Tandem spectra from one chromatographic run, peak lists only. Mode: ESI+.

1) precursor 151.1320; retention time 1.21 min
-----
135.1042=100.0
151.1298=45.5
134.0969=31.3
120.0822=16.5
112.0076=10.5
128.0236=9.4
110.0156=8.1
136.1061=7.7
112.9532=7.3
149.1163=7.1
103.0449=6.6
131.9998=6.6
134.9444=6.4
148.1131=6.0
130.9654=5.6
135.1780=3.2
-----

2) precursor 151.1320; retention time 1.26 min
-----
135.1044=100.0
134.0955=74.8
151.1315=32.8
132.0044=17.9
136.1074=14.9
134.9953=13.0
123.0977=10.9
94.0694=10.7
110.9759=10.7
121.0899=10.5
90.9741=9.5
132.0769=9.5
128.9847=9.4
138.0672=9.0
128.0191=8.4
120.0781=8.2
118.0650=7.6
107.0735=5.3
-----

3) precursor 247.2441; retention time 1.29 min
-----
197.0913=100.0
198.0958=67.9
141.0652=29.9
137.0565=15.3
181.0656=13.6
208.1401=13.6
118.9229=13.4
196.9114=13.4
169.0936=12.9
216.2278=12.1
231.0230=11.9
245.0910=11.9
185.0399=11.5
210.9403=11.2
120.0825=11.0
144.1019=10.8
226.9604=10.8
210.0106=10.6
245.1316=10.6
224.0823=10.2
123.0535=9.8
200.0995=9.8
176.9359=8.5
195.0753=8.3
182.9747=7.6
199.9925=7.4
239.2317=6.6
143.1693=6.0
170.9673=6.0
140.8616=5.3
-----

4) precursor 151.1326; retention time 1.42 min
-----
135.1031=100.0
134.0978=41.9
132.0051=13.8
136.1071=13.2
151.1305=10.3
121.0811=9.1
122.0290=8.8
118.0649=8.3
149.1163=8.0
147.1084=7.1
104.9037=6.4
115.9595=6.3
117.0658=5.6
137.0844=5.2
120.0737=4.3
-----

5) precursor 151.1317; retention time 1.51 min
-----
135.1036=100.0
134.0970=21.2
151.1283=17.4
136.1106=15.1
120.0782=11.6
124.0157=7.6
128.9801=6.5
119.0748=6.0
95.0603=5.7
126.0407=5.6
94.0617=5.4
121.0899=5.4
109.0617=5.1
88.0126=4.8
135.0508=4.6
148.1095=4.6
132.0031=4.3
133.0026=4.2
92.0593=4.1
128.0191=4.0
132.9429=3.6
149.0604=3.6
106.0627=3.5
-----

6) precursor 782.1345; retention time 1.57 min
-----
144.0812=100.0
161.1063=53.3
622.0275=29.0
528.9197=6.1
428.5075=5.4
387.0193=5.3
162.1093=5.1
693.7285=5.1
468.0688=5.0
394.9447=4.9
654.1114=4.9
145.0865=4.8
103.0570=4.6
258.9853=4.6
342.4161=4.5
432.0288=4.5
454.9438=4.5
623.0222=4.5
681.8702=4.4
540.9949=4.2
164.1052=4.1
558.0067=4.1
705.9798=4.1
340.9666=4.0
143.0729=3.9
542.4338=3.9
583.4751=3.9
665.9631=3.8
776.9504=3.8
497.9785=3.7
774.9547=3.7
716.2756=3.6
415.0122=3.5
566.4299=3.5
696.8141=3.5
474.9876=3.3
-----

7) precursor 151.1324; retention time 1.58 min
-----
135.1041=100.0
132.0018=16.8
134.0970=16.7
120.0811=14.8
151.1311=14.3
136.1061=12.5
121.0614=7.9
130.0083=7.7
123.0976=7.4
117.0695=7.1
118.0693=7.1
134.9421=7.1
104.0087=6.9
106.0073=6.8
106.0637=6.5
128.0226=6.5
115.9938=6.3
105.0526=5.7
119.0726=5.7
137.1124=5.4
120.9717=4.7
116.9324=4.2
122.0948=4.2
135.9311=3.1
-----

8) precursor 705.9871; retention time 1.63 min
-----
644.0093=100.0
645.0098=58.3
646.0215=15.7
622.0208=14.4
690.0066=14.2
463.9188=13.4
358.1070=12.2
373.9107=11.6
444.5319=11.6
368.8749=11.4
647.8810=11.4
274.9726=11.2
388.0145=11.0
454.5109=11.0
644.1057=11.0
650.4518=11.0
604.1093=10.2
617.3292=10.0
349.0249=9.6
196.0020=9.4
395.9777=9.4
629.9028=9.3
602.0245=9.1
565.4877=8.9
517.0773=8.7
643.6934=8.7
521.9128=8.3
452.8788=8.1
458.8788=8.1
278.1200=7.9
664.9671=7.7
581.4002=7.5
646.9796=7.5
650.6548=7.5
685.4451=7.5
624.4652=7.3
-----

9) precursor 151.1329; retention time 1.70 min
-----
135.1048=100.0
134.0961=32.2
151.1312=27.6
136.1064=24.1
120.0792=19.9
109.9948=12.1
111.0178=10.5
126.0407=10.0
132.0026=8.8
122.0225=8.0
116.9303=7.8
110.9776=7.7
108.0808=7.2
148.1167=7.2
110.0699=6.9
106.0627=4.6
-----

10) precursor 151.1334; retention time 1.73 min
-----
135.1028=100.0
151.1309=43.2
134.0947=38.1
110.9758=16.8
120.0793=16.8
136.1062=15.4
131.9991=15.1
149.0385=14.6
147.0456=10.5
128.9869=9.1
107.0693=8.9
119.0596=8.7
134.9398=8.2
90.9816=8.1
85.9542=7.9
121.0855=6.9
131.0952=5.7
130.0106=5.3
-----

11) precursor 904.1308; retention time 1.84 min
-----
644.0083=100.0
283.1043=57.1
645.0139=16.0
284.1069=10.9
571.2238=5.9
351.0206=5.5
302.1215=5.4
411.0202=5.4
620.0963=5.3
414.4974=5.1
543.1107=5.1
626.9692=5.0
301.1122=4.4
532.0870=4.4
384.9509=4.3
613.9861=4.0
644.1489=3.9
729.0726=3.9
385.1774=3.7
639.4539=3.7
355.9521=3.6
815.4255=3.5
467.8449=3.4
581.9233=3.4
517.0818=3.3
622.0576=3.3
399.0885=3.2
641.3123=3.2
723.4198=3.2
597.1248=3.1
646.0838=3.1
708.8221=3.1
346.9755=3.0
443.1189=3.0
-----

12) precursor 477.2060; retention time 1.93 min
-----
283.1041=100.0
317.0988=34.3
299.0891=34.2
281.0801=24.2
284.1061=15.0
477.2004=14.8
271.0963=8.4
282.0798=8.0
300.0934=7.3
253.0852=6.8
289.1048=6.4
461.2246=5.8
235.0729=5.2
269.0875=3.8
197.1266=3.8
216.0641=3.6
253.1259=3.4
280.0901=3.4
325.1757=3.4
387.1371=3.4
349.1888=3.3
342.3463=3.3
154.0733=3.2
217.0732=3.2
237.0939=3.2
462.2446=3.1
301.1141=3.1
415.9645=3.1
-----

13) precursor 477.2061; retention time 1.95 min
-----
283.1049=100.0
299.0902=24.4
284.1094=15.3
281.0814=13.2
317.1023=12.4
477.2017=8.4
280.0958=7.5
253.0845=6.7
301.1135=5.8
271.0928=5.4
289.1101=4.2
318.1052=3.9
235.0733=3.8
155.0828=3.5
-----

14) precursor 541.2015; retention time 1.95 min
-----
283.1051=100.0
345.0749=32.2
363.0862=25.2
317.0786=24.4
335.0895=17.5
299.0696=14.4
284.1081=12.8
346.0800=8.9
346.1628=5.7
197.1292=3.9
364.0837=3.8
318.0811=3.7
336.0938=3.5
-----

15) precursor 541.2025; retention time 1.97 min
-----
283.1052=100.0
345.0752=20.1
317.0789=18.6
335.0919=16.1
363.0847=15.9
284.1080=14.3
299.0707=11.0
318.0847=5.1
346.0755=4.6
-----

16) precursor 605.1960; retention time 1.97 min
-----
280.0942=100.0
317.0825=47.3
335.0922=36.4
299.0709=32.1
345.0739=27.4
363.0865=23.8
559.1855=23.0
346.0813=19.3
410.6598=18.3
318.0841=14.8
410.1518=14.8
282.0970=13.5
347.0783=12.1
364.0836=10.2
206.9789=9.9
378.1566=8.3
209.0196=7.6
346.6532=7.6
411.1662=7.6
261.1245=7.4
342.0480=7.4
197.1304=7.3
221.0628=7.1
329.1014=6.8
177.0525=6.6
284.0458=6.5
105.9930=6.3
507.2321=6.3
431.1731=6.2
236.0839=6.1
254.0016=6.1
560.1915=6.1
419.1354=6.0
147.0433=5.7
298.9819=5.7
345.2392=5.7
-----

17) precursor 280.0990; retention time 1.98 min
-----
219.1066=100.0
261.1259=70.8
240.1067=44.5
255.8943=40.2
179.1096=39.6
147.0433=39.0
131.0361=37.8
155.0795=37.2
149.0191=36.0
183.0910=36.0
263.0591=35.4
113.0750=34.2
169.0292=34.2
222.1115=34.2
191.0767=33.5
130.9996=32.3
193.0432=31.7
212.0401=31.7
125.0663=31.1
245.2282=31.1
271.0927=31.1
122.9851=30.5
146.9781=29.3
115.9574=28.7
124.0778=28.7
172.0281=28.7
179.0042=28.0
128.0574=27.4
153.0670=27.4
243.1073=27.4
225.1113=26.8
220.1140=26.2
136.0769=25.6
163.0032=25.6
219.0317=25.0
-----

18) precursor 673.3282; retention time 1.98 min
-----
299.0922=100.0
477.1997=79.2
280.0973=64.0
317.0998=61.1
495.2119=46.5
281.0781=31.1
496.2085=30.5
478.2026=28.4
300.1013=22.7
410.1522=21.0
271.0984=19.5
410.6560=19.3
282.0891=15.1
261.1204=14.8
413.2621=14.4
283.0936=12.0
335.0904=12.0
288.8997=10.2
290.1085=9.9
345.0784=9.8
297.0682=9.2
370.0187=9.0
137.0751=8.8
641.0001=8.7
283.1157=8.3
415.2272=8.3
233.1605=8.1
302.1008=8.1
411.1495=8.1
431.1524=8.1
449.2144=8.1
532.1699=8.0
301.0709=7.8
318.1104=7.8
335.1178=7.8
317.0163=7.7
-----

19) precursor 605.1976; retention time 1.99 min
-----
317.0797=100.0
280.0948=94.4
335.0906=86.1
363.0846=85.8
345.0737=83.0
299.0698=64.1
559.1861=40.3
410.1487=38.2
410.6593=31.5
300.0716=30.2
336.0956=25.5
346.0801=23.3
560.1907=20.3
318.0782=18.9
319.0797=16.9
378.6576=13.8
460.5472=13.8
364.0860=13.4
253.9955=11.8
261.1230=11.1
319.0321=10.8
241.0451=10.1
296.0400=10.0
337.0979=9.5
378.1561=9.4
233.1331=9.0
153.0670=8.6
315.0774=8.5
331.0253=8.5
245.1066=8.3
266.0955=8.3
319.1174=8.3
339.0795=8.2
409.1382=8.2
366.1051=8.1
235.0758=7.9
-----

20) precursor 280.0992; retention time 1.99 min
-----
280.0972=100.0
219.1069=36.2
261.1223=35.9
193.0272=29.5
107.0462=27.2
115.0504=23.4
243.1161=23.1
196.0160=21.5
196.9840=20.5
136.0945=20.2
271.0988=19.9
199.0451=19.6
131.9969=19.2
223.0022=19.2
244.0951=19.2
212.0632=18.9
251.0529=18.9
95.9744=18.6
147.0180=18.6
233.1348=18.6
96.9968=18.3
165.0167=18.3
220.1139=18.3
177.9991=17.9
263.2398=17.9
153.0314=17.6
201.0465=17.6
154.0683=17.3
211.0299=17.3
229.0610=17.0
262.0723=17.0
277.0258=17.0
144.9954=16.7
197.1263=16.7
118.0563=16.3
187.0922=16.3
-----

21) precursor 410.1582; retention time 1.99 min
-----
280.0961=100.0
335.0942=26.3
317.0722=24.0
261.1213=22.9
299.0748=21.3
155.0814=21.0
136.0766=18.1
281.1022=12.8
148.0634=12.6
219.1053=12.5
192.0876=11.7
137.0774=11.2
329.1135=11.2
313.1375=10.0
317.2289=9.8
107.0447=9.3
169.0170=9.2
212.9394=9.0
262.1302=9.0
266.0435=9.0
198.1348=8.9
282.0970=8.9
323.1689=8.9
154.0757=8.7
214.1725=8.7
283.0949=8.6
108.0518=8.4
243.1135=8.3
371.1182=8.3
187.0405=8.1
341.0587=8.1
371.2141=8.1
147.0409=7.9
315.1375=7.5
174.9900=7.3
222.9992=7.3
-----

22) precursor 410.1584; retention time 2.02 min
-----
280.0961=100.0
317.0778=20.8
299.0697=16.8
261.1203=16.3
335.0925=15.4
281.0978=10.6
282.0924=8.4
154.0717=7.9
155.0805=7.5
107.0447=7.1
336.0959=6.4
243.1104=6.3
367.0769=6.2
241.0458=5.9
136.0753=5.8
347.0609=5.8
318.0795=5.7
299.0989=5.7
156.0335=5.6
175.0035=5.6
139.0276=5.5
304.0757=5.5
128.0462=5.4
340.0853=5.3
149.0653=5.1
248.0850=5.1
271.0790=5.1
289.0993=5.1
341.1176=5.0
211.0367=4.9
217.1390=4.9
165.0269=4.8
308.0744=4.8
335.0139=4.8
342.2468=4.8
188.9725=4.7
-----

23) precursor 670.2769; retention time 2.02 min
-----
280.0956=100.0
410.1532=58.6
410.6547=45.8
411.1545=14.6
540.2055=12.6
540.7178=11.3
261.1239=10.8
282.1007=10.6
317.0810=8.7
336.0930=8.3
281.0982=7.5
623.0418=7.3
565.1977=7.2
362.0448=7.0
412.6545=6.6
408.0360=6.5
413.1658=5.9
541.2017=5.9
583.3406=5.7
412.1549=5.5
313.7188=5.4
408.0897=5.4
579.1711=5.4
668.1477=5.1
560.1951=5.0
411.6702=4.8
413.2693=4.8
542.2084=4.8
335.0920=4.7
412.1185=4.6
462.1973=4.6
458.0990=4.5
576.1516=4.4
668.3761=4.4
602.0225=4.3
262.1303=4.2
-----

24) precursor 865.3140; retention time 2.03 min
-----
345.0743=100.0
605.1902=87.1
363.0833=86.7
335.0938=64.4
559.1822=39.3
317.0790=31.5
606.1945=28.1
560.1870=22.6
607.2048=22.2
299.0732=19.4
364.0897=19.2
365.1038=18.3
343.0530=14.6
347.0945=12.8
367.0692=12.4
333.0520=11.1
318.0825=11.0
346.0824=10.8
261.1219=10.2
670.3101=9.9
362.0858=9.8
610.7113=9.1
344.9952=8.9
335.0503=8.7
332.1279=8.4
438.0478=8.2
556.4143=8.1
341.0439=8.0
345.3169=7.6
558.1103=7.6
649.2141=7.6
588.6593=7.4
317.3530=7.3
417.0826=7.2
672.0992=7.0
517.2087=6.9
-----

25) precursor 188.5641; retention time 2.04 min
-----
177.0538=100.0
168.0481=59.5
150.0381=29.4
107.0500=26.0
159.0418=16.2
146.0535=13.9
168.0937=9.5
134.0997=9.4
137.0468=9.4
153.0375=9.4
148.0635=9.2
155.0856=9.1
97.9683=8.6
165.0284=8.6
145.9882=8.5
138.0299=8.2
168.9514=8.1
129.9517=8.0
159.0686=8.0
176.0503=7.8
165.0679=7.7
92.0593=7.5
126.0833=7.2
145.9294=7.2
160.1170=7.2
140.9987=7.0
144.0303=7.0
149.1188=6.7
100.9766=6.5
140.0009=6.3
147.0120=6.2
156.0360=6.2
172.0125=6.2
145.0471=6.1
178.0523=6.1
186.9970=6.1
-----

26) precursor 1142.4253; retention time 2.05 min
-----
622.1774=100.0
380.0755=87.8
362.0649=64.7
381.0769=63.9
623.1805=46.4
283.1078=31.9
363.0748=22.9
299.0715=16.1
884.3118=12.7
882.3018=12.5
335.0978=11.8
883.2990=11.8
361.0432=11.6
533.0548=11.6
606.0384=11.3
830.6130=11.3
694.5521=11.1
654.1423=10.8
776.8954=10.8
261.1228=10.4
318.0484=10.4
362.6635=10.2
695.9952=9.7
366.0635=9.5
753.1331=9.5
885.2732=9.3
365.0703=9.0
581.5541=9.0
625.1876=9.0
600.9636=8.6
843.0483=8.5
399.0888=8.3
605.2646=8.3
318.2685=7.9
284.1130=7.8
507.7478=7.8
-----

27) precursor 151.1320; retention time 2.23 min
-----
135.1041=100.0
134.0963=63.3
120.0843=25.7
151.1294=18.5
132.0070=13.9
119.0358=13.5
128.0215=13.5
129.0254=13.3
93.0703=13.0
149.1309=12.0
110.0085=11.7
136.1087=11.7
90.9019=11.3
148.1119=11.1
136.9307=10.0
123.0910=9.8
-----

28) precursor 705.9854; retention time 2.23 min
-----
644.0078=100.0
705.9799=26.4
602.0070=22.3
455.9844=18.4
645.0037=17.5
131.0042=15.6
562.0168=14.3
198.1337=14.0
149.0264=13.6
292.8573=12.2
699.8329=12.0
458.0265=11.7
266.9272=11.3
582.0146=11.3
647.9975=11.3
667.3505=11.3
349.8434=11.0
504.9442=10.8
602.0518=10.8
623.0388=10.8
595.8952=10.6
259.8893=10.3
623.7841=10.1
586.4064=9.9
634.0755=9.7
665.9888=9.2
603.0287=8.7
622.0605=8.5
473.9429=8.3
685.9611=8.3
550.9166=8.0
645.9979=8.0
665.1776=7.6
392.9697=7.4
662.7776=7.4
579.4680=7.1
-----

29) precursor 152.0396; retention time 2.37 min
-----
150.1279=100.0
135.1040=59.2
136.1064=33.3
134.0950=23.3
132.0029=21.4
134.9445=19.4
122.9851=13.7
149.8950=11.7
109.9885=11.1
105.0587=10.9
150.1681=10.0
110.0052=9.6
124.0066=9.6
150.0461=7.5
128.0180=7.3
145.0255=6.8
149.1188=5.1
-----

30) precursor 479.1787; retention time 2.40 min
-----
251.0815=100.0
252.0869=14.5
249.1206=12.5
293.0720=12.0
303.0598=9.8
259.0943=8.0
260.0979=7.4
305.1004=7.4
455.0798=7.3
293.0447=7.0
255.1182=6.6
314.8512=6.6
202.9530=6.5
337.3164=6.4
215.1173=5.9
112.9914=5.8
311.1159=5.8
170.1383=5.5
195.0031=5.5
253.0815=5.5
269.0940=5.5
315.0886=5.5
388.9639=5.5
389.1680=5.5
459.0580=5.5
243.9397=5.4
267.0515=5.4
295.0651=5.4
200.9196=5.3
232.8841=5.3
254.0132=5.3
331.2182=5.3
444.0706=5.3
253.1448=5.1
259.0526=5.1
255.3153=5.0
-----

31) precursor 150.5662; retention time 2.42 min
-----
135.1044=100.0
134.0966=24.2
120.0805=12.5
110.0136=6.2
135.9405=5.6
121.0831=5.4
136.1096=5.3
122.0643=5.0
119.0467=4.9
121.0462=4.6
107.0694=4.4
119.0858=4.3
126.9720=4.2
112.9597=3.9
117.0724=3.9
133.8993=3.7
116.9303=3.6
132.0050=3.5
108.9890=3.5
148.9706=3.4
106.0033=3.1
-----

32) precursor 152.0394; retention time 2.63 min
-----
150.1271=100.0
135.1034=66.8
136.1080=18.1
120.0824=13.5
137.0414=10.9
121.0593=9.7
107.0508=8.5
122.0906=8.2
134.0952=8.1
134.9398=7.3
110.0115=6.2
132.0048=5.6
121.0374=4.7
121.0812=4.4
128.0326=4.4
137.0168=3.8
-----

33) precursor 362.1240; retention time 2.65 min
-----
181.0966=100.0
257.0786=85.2
248.0721=44.1
362.1202=32.1
229.0983=29.9
285.0548=29.7
255.0631=26.2
237.0550=21.8
303.0666=20.9
258.0758=14.6
125.0693=13.6
268.0561=13.1
291.0726=13.0
219.0450=12.3
235.0392=11.0
241.0437=10.9
313.0519=10.4
107.9732=9.9
319.0765=9.5
267.0497=9.4
251.0781=8.9
338.0441=8.7
266.0843=8.3
248.1363=8.2
179.0681=8.1
223.0557=8.1
273.0713=7.9
333.0655=7.9
233.0754=7.6
162.0543=7.0
209.0225=7.0
223.0259=7.0
248.1704=7.0
257.1693=7.0
292.0813=7.0
326.0230=7.0
-----

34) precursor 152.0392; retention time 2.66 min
-----
135.1019=100.0
150.1263=93.9
120.0792=15.7
134.0973=14.7
132.0045=13.9
136.1087=9.3
149.1168=8.8
150.0144=8.6
132.0815=7.9
121.0856=7.2
143.0336=7.1
117.0573=6.9
118.0607=6.9
95.0312=6.8
144.9608=6.8
112.0098=6.2
135.8267=5.2
136.1540=4.7
135.1526=3.3
-----

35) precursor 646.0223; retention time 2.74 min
-----
644.0097=100.0
646.0209=10.7
462.9849=4.3
301.0294=3.5
579.0034=3.4
490.0519=3.3
448.8812=3.2
584.0040=3.2
482.8139=3.1
440.4252=3.0
632.7732=3.0
-----

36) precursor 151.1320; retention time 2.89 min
-----
135.1038=100.0
134.0959=37.5
128.0213=15.7
136.1046=13.6
151.1307=12.6
132.0000=11.0
125.0112=8.4
119.0358=8.1
108.0436=7.9
149.0774=7.9
121.0877=7.3
130.0696=7.3
105.0587=7.2
118.0650=6.8
98.9351=6.5
120.0774=6.5
107.0467=6.0
116.9066=6.0
137.1077=5.9
97.9872=5.8
135.1248=5.8
133.0944=5.7
93.0722=5.4
108.0725=5.1
122.0972=3.8
-----

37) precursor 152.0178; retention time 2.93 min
-----
150.1259=100.0
135.1041=59.0
152.0149=39.0
134.0953=17.6
120.0812=17.4
136.1089=14.2
132.0074=12.1
150.0910=10.9
97.0125=10.2
88.0164=10.0
115.0057=10.0
127.1245=9.9
150.1680=9.7
134.0006=9.5
128.0281=9.2
116.0603=8.5
131.0702=8.4
123.0955=8.2
125.0596=8.2
111.0073=7.8
126.0966=7.8
94.0790=7.2
94.0424=7.0
90.9741=6.4
132.9429=6.3
134.0559=6.3
105.0567=5.4
148.9511=3.9
66.9260=3.2
-----

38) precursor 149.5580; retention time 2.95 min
-----
135.1047=100.0
134.0980=48.3
132.0038=14.6
129.0412=10.7
136.1082=10.4
122.0951=9.9
120.0342=9.2
97.0714=8.2
106.0668=8.2
90.0501=8.0
120.0825=8.0
123.0999=7.6
110.0073=7.1
121.0900=6.2
119.0749=5.7
130.0039=5.7
137.0519=5.3
122.0621=5.2
135.0000=5.1
137.1440=3.9
109.9886=3.7
139.0629=3.4
105.0363=3.3
-----

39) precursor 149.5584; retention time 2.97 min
-----
135.1032=100.0
134.0953=44.9
136.1045=39.6
120.0811=28.6
132.0026=14.8
128.0259=11.1
93.0722=10.8
106.0668=10.5
127.0079=10.5
108.0209=10.4
47.9574=9.6
59.0115=9.5
134.9861=9.0
122.0621=8.6
135.1365=8.3
107.0612=7.1
123.0778=6.5
128.9870=6.5
103.9642=6.3
105.9992=6.0
147.0578=5.9
138.0906=5.7
107.8947=4.1
105.0526=3.8
-----

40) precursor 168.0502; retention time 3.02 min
-----
115.0538=100.0
142.0659=60.1
168.0467=47.9
163.0388=41.1
128.9463=38.6
145.0455=38.6
159.0441=36.8
126.0497=36.2
143.9753=32.5
151.0962=30.7
143.9944=30.1
126.9966=28.8
91.0538=28.2
97.9931=27.0
120.0781=27.0
100.9846=26.4
110.9780=25.1
137.0495=23.3
128.9847=22.1
-----

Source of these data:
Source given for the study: mixed oral bacterial isolates
Acquired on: maXis
Medium: SHI medium with sucrose
Material: biofilm extract
Project: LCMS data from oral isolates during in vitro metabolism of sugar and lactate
